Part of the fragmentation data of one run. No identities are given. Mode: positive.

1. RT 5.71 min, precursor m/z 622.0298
(209.1423 m/z, 10) | (245.1569 m/z, 17) | (259.1069 m/z, 9) | (387.1957 m/z, 10) | (428.0425 m/z, 10) | (472.8347 m/z, 10) | (559.0083 m/z, 11) | (567.3214 m/z, 9) | (619.3796 m/z, 10) | (622.0233 m/z, 100)

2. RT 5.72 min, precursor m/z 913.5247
(239.0347 m/z, 15) | (287.0148 m/z, 15) | (406.1831 m/z, 15) | (409.1810 m/z, 21) | (425.3354 m/z, 100) | (426.3429 m/z, 24) | (437.3370 m/z, 52) | (527.3554 m/z, 20) | (571.4049 m/z, 16) | (589.4249 m/z, 50)

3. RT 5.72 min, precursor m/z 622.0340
(185.1397 m/z, 100) | (199.1150 m/z, 56) | (423.0173 m/z, 68) | (457.1965 m/z, 59) | (459.1971 m/z, 62) | (461.1695 m/z, 73) | (574.1540 m/z, 69) | (583.3298 m/z, 58) | (618.3776 m/z, 56) | (619.3674 m/z, 73)

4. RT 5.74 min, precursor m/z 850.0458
(316.9708 m/z, 10) | (339.0808 m/z, 11) | (355.0775 m/z, 29) | (409.1781 m/z, 16) | (561.1321 m/z, 27) | (562.1492 m/z, 11) | (734.2439 m/z, 11) | (808.0050 m/z, 100) | (809.0032 m/z, 32) | (813.3759 m/z, 11)

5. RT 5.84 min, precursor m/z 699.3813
(191.1745 m/z, 37) | (203.1790 m/z, 50) | (243.0311 m/z, 54) | (249.1864 m/z, 61) | (358.1680 m/z, 31) | (393.3613 m/z, 39) | (411.3678 m/z, 65) | (437.1924 m/z, 100) | (438.1968 m/z, 82) | (439.3584 m/z, 68)

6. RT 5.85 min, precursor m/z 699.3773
(191.1809 m/z, 48) | (203.1762 m/z, 55) | (232.2104 m/z, 25) | (243.0241 m/z, 62) | (249.1868 m/z, 23) | (411.3600 m/z, 69) | (437.1917 m/z, 100) | (438.2041 m/z, 56) | (439.3535 m/z, 28) | (537.3128 m/z, 22)

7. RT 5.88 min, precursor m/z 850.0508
(281.1355 m/z, 10) | (332.1697 m/z, 8) | (389.1134 m/z, 7) | (399.1158 m/z, 8) | (437.1952 m/z, 47) | (438.2006 m/z, 16) | (694.0164 m/z, 8) | (729.4443 m/z, 8) | (807.9985 m/z, 100) | (809.0031 m/z, 23)

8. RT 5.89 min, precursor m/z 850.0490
(233.0584 m/z, 8) | (356.2560 m/z, 8) | (414.2725 m/z, 7) | (437.1926 m/z, 20) | (600.8452 m/z, 7) | (605.2765 m/z, 9) | (611.0956 m/z, 8) | (626.7780 m/z, 7) | (807.9984 m/z, 100) | (809.0045 m/z, 9)

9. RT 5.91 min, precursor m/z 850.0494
(330.1199 m/z, 9) | (340.1191 m/z, 7) | (423.2402 m/z, 7) | (437.1940 m/z, 50) | (526.1699 m/z, 7) | (527.3232 m/z, 12) | (568.3334 m/z, 8) | (668.3451 m/z, 7) | (675.9824 m/z, 10) | (808.0001 m/z, 100)

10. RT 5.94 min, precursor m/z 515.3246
(184.0755 m/z, 100) | (220.1473 m/z, 13) | (243.2092 m/z, 13) | (263.0938 m/z, 12) | (267.1824 m/z, 12) | (302.1715 m/z, 14) | (309.0938 m/z, 15) | (373.0423 m/z, 18) | (483.3077 m/z, 15) | (500.3094 m/z, 18)

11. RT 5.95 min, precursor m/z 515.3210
(168.0942 m/z, 18) | (184.0743 m/z, 100) | (193.0854 m/z, 17) | (205.1588 m/z, 20) | (235.1275 m/z, 16) | (255.1319 m/z, 17) | (261.2151 m/z, 30) | (293.2007 m/z, 18) | (424.4715 m/z, 19) | (499.3157 m/z, 17)

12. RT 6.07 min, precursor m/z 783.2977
(184.0732 m/z, 12) | (216.0772 m/z, 81) | (337.1017 m/z, 100) | (338.1062 m/z, 18) | (357.6590 m/z, 12) | (381.1339 m/z, 18) | (409.1620 m/z, 35) | (409.2083 m/z, 12) | (410.1620 m/z, 17) | (471.2116 m/z, 12)

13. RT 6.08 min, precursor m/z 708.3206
(219.1399 m/z, 24) | (221.1203 m/z, 21) | (266.1977 m/z, 31) | (381.1277 m/z, 29) | (408.2182 m/z, 25) | (488.2641 m/z, 20) | (588.2754 m/z, 61) | (648.3025 m/z, 56) | (649.3094 m/z, 52) | (708.3264 m/z, 100)

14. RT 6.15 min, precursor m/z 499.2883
(199.0217 m/z, 38) | (200.0188 m/z, 14) | (203.0988 m/z, 12) | (217.0316 m/z, 17) | (244.1700 m/z, 11) | (276.9359 m/z, 11) | (323.2551 m/z, 100) | (324.2603 m/z, 22) | (371.1634 m/z, 15) | (499.2906 m/z, 16)

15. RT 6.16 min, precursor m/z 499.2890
(177.0939 m/z, 16) | (199.0194 m/z, 60) | (217.0306 m/z, 41) | (288.0981 m/z, 16) | (321.2147 m/z, 17) | (323.2516 m/z, 100) | (324.2506 m/z, 28) | (342.3043 m/z, 15) | (350.1057 m/z, 16) | (365.2615 m/z, 18)

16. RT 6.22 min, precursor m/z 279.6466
(181.0437 m/z, 16) | (181.1050 m/z, 15) | (184.0764 m/z, 100) | (199.0640 m/z, 16) | (210.9655 m/z, 16) | (219.1704 m/z, 16) | (226.1491 m/z, 18) | (240.0990 m/z, 67) | (255.9917 m/z, 15) | (258.0413 m/z, 38)

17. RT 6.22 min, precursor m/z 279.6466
(181.0301 m/z, 33) | (184.0703 m/z, 51) | (196.1437 m/z, 31) | (222.9990 m/z, 23) | (226.0198 m/z, 25) | (228.9791 m/z, 50) | (240.0988 m/z, 100) | (241.1091 m/z, 21) | (264.1577 m/z, 37) | (277.2112 m/z, 26)

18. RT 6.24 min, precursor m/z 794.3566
(352.2287 m/z, 16) | (390.1533 m/z, 8) | (412.2545 m/z, 9) | (454.2381 m/z, 8) | (674.3150 m/z, 12) | (675.3255 m/z, 14) | (708.7078 m/z, 8) | (734.3384 m/z, 22) | (735.3392 m/z, 18) | (794.3591 m/z, 100)

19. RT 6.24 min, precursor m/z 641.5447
(213.1635 m/z, 24) | (259.1773 m/z, 20) | (273.0497 m/z, 19) | (309.1464 m/z, 27) | (339.2903 m/z, 23) | (349.2835 m/z, 49) | (367.3016 m/z, 25) | (385.3051 m/z, 100) | (538.2949 m/z, 19) | (623.2593 m/z, 22)

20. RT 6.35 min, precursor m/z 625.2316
(323.2698 m/z, 15) | (337.1059 m/z, 13) | (404.3198 m/z, 13) | (552.2052 m/z, 16) | (565.2111 m/z, 90) | (566.2147 m/z, 100) | (567.2137 m/z, 27) | (607.2412 m/z, 15) | (622.0384 m/z, 15) | (625.2252 m/z, 75)

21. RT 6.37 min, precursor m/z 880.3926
(293.1053 m/z, 10) | (347.1966 m/z, 7) | (487.2525 m/z, 7) | (531.2017 m/z, 5) | (616.2333 m/z, 6) | (664.3931 m/z, 6) | (820.3736 m/z, 34) | (821.3846 m/z, 15) | (822.3911 m/z, 8) | (880.3945 m/z, 100)

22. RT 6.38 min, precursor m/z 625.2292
(274.9430 m/z, 17) | (303.1689 m/z, 26) | (341.2775 m/z, 28) | (565.2104 m/z, 92) | (566.2096 m/z, 81) | (567.2152 m/z, 40) | (597.2164 m/z, 24) | (622.0320 m/z, 19) | (623.0322 m/z, 18) | (625.2238 m/z, 100)

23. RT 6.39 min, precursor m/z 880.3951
(404.2752 m/z, 9) | (496.0181 m/z, 11) | (537.2958 m/z, 17) | (559.1073 m/z, 8) | (700.3194 m/z, 10) | (704.3516 m/z, 10) | (820.3685 m/z, 34) | (821.3823 m/z, 15) | (841.3799 m/z, 9) | (880.3976 m/z, 100)

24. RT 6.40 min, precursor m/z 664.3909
(184.0811 m/z, 20) | (229.1560 m/z, 14) | (349.2847 m/z, 25) | (353.0010 m/z, 14) | (359.1331 m/z, 13) | (385.3057 m/z, 24) | (452.2299 m/z, 16) | (551.2862 m/z, 15) | (646.3832 m/z, 16) | (664.3832 m/z, 100)

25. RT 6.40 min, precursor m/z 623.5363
(340.1355 m/z, 13) | (351.2928 m/z, 13) | (353.9620 m/z, 12) | (369.3073 m/z, 12) | (408.8080 m/z, 12) | (507.9110 m/z, 14) | (566.2032 m/z, 17) | (621.3742 m/z, 16) | (621.4100 m/z, 16) | (622.0264 m/z, 100)

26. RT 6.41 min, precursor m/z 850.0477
(241.2735 m/z, 8) | (279.2245 m/z, 9) | (334.1700 m/z, 8) | (355.1388 m/z, 10) | (525.2450 m/z, 9) | (558.3323 m/z, 8) | (585.3234 m/z, 9) | (681.1299 m/z, 10) | (808.0054 m/z, 100) | (809.0076 m/z, 14)

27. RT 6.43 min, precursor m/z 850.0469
(276.1638 m/z, 9) | (332.1955 m/z, 9) | (388.2825 m/z, 9) | (537.3013 m/z, 9) | (654.7277 m/z, 9) | (711.2512 m/z, 9) | (807.9972 m/z, 100) | (809.0079 m/z, 38) | (847.4915 m/z, 9) | (848.4673 m/z, 10)

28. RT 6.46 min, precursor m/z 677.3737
(347.1738 m/z, 5) | (438.7328 m/z, 5) | (513.3765 m/z, 5) | (515.3213 m/z, 7) | (516.3195 m/z, 8) | (577.3226 m/z, 18) | (578.9799 m/z, 5) | (615.2080 m/z, 6) | (675.4455 m/z, 5) | (677.3759 m/z, 100)

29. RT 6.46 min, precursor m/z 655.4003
(239.2383 m/z, 48) | (256.1335 m/z, 32) | (264.1970 m/z, 47) | (282.1996 m/z, 36) | (313.2752 m/z, 100) | (314.2756 m/z, 49) | (351.2284 m/z, 35) | (420.2549 m/z, 86) | (438.2647 m/z, 40) | (537.3611 m/z, 39)

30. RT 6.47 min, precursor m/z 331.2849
(215.0708 m/z, 8) | (243.0799 m/z, 11) | (249.1504 m/z, 9) | (263.0522 m/z, 10) | (271.0660 m/z, 21) | (277.2388 m/z, 13) | (314.0778 m/z, 100) | (315.0799 m/z, 33) | (316.0965 m/z, 11) | (329.1049 m/z, 22)

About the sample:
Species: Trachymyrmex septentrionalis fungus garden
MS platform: maXis
Material: fungus garden
Method: C18 reversed phase, ESI, maXis Q-TOF
Extract: dichloromethane/methanol
Study: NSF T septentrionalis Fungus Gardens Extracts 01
